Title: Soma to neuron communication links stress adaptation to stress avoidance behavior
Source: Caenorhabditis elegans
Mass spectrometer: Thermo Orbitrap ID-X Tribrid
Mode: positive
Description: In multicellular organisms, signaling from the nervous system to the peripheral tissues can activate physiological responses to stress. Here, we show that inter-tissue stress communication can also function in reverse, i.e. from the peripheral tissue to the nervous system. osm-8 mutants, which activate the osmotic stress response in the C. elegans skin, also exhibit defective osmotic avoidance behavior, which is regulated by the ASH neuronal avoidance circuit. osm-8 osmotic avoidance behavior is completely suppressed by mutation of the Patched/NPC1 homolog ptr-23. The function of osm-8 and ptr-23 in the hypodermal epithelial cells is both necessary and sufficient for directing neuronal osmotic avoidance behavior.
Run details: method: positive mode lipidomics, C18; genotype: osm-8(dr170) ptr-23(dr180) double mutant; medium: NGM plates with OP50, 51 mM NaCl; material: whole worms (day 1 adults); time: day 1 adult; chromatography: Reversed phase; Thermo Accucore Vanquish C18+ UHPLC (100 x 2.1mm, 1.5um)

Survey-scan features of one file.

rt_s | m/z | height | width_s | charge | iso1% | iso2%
783 | 1408.0363 | 1.4e5 | 6 | - | - | -
784 | 782.5663 | 1.2e6 | 14 | 1 | 41 | -
784 | 818.6374 | 8.5e5 | 11 | 1 | 53 | 14
784 | 798.5610 | 3.1e5 | 9 | - | - | -
784 | 1464.0985 | 3.0e5 | 9 | 1 | 97 | 52
784 | 1434.0532 | 2.3e5 | 8 | 1 | 82 | 44
784 | 760.6298 | 2.2e5 | 14 | - | - | -
784 | 760.5477 | 1.8e5 | 12 | - | - | -
784 | 885.7049 | 1.7e5 | 11 | 1 | 55 | -
784 | 798.5373 | 1.6e5 | 11 | - | - | -
786 | 682.5401 | 6.5e5 | 20 | 1 | 51 | 12
787 | 1490.1155 | 8.3e5 | 9 | 1 | 99 | 51
787 | 786.6381 | 7.0e5 | 12 | - | - | -
787 | 1460.0674 | 2.5e5 | 9 | 1 | 120 | 40
789 | 822.6006 | 1.3e6 | 12 | 1 | 51 | -
789 | 785.0842 | 1.5e5 | 14 | - | - | -
789 | 887.7193 | 1.4e5 | 18 | 1 | 70 | -
790 | 794.5897 | 1.3e6 | 11 | 1 | 59 | 18
790 | 797.5904 | 3.3e5 | 14 | 2 | 115 | -
790 | 605.5496 | 2.8e5 | 8 | 1 | 47 | -
790 | 873.7055 | 2.5e5 | 18 | - | - | -
790 | 777.5644 | 2.3e5 | 9 | - | - | -
790 | 903.7139 | 2.0e5 | 11 | 1 | 50 | -
792 | 787.6415 | 3.7e5 | 11 | - | - | -
792 | 786.6614 | 3.1e5 | 12 | - | - | -
792 | 824.5584 | 2.0e5 | 17 | 1 | 45 | -
792 | 1190.3867 | 1.9e5 | 12 | 2 | 108 | -
795 | 768.5529 | 1.8e5 | 15 | - | - | -
795 | 874.7079 | 1.4e5 | 17 | 1 | 41 | -
796 | 644.5245 | 1.9e5 | 11 | 1 | 42 | -
799 | 764.5205 | 1.5e5 | 9 | - | - | -
799 | 1472.0680 | 1.4e5 | 6 | 1 | 74 | 44
801 | 726.5430 | 6.4e5 | 11 | 1 | 52 | 11
801 | 692.5222 | 5.9e5 | 9 | 1 | 35 | -
801 | 752.5201 | 2.3e5 | 24 | 1 | 57 | -
802 | 301.1645 | 1.5e5 | 128 | - | - | -
804 | 793.6424 | 1.0e6 | 9 | 1 | 47 | 15
804 | 360.2380 | 3.0e5 | 53 | - | - | -
804 | 450.2695 | 1.6e5 | 55 | - | - | -
804 | 318.2274 | 1.5e5 | 53 | - | - | -
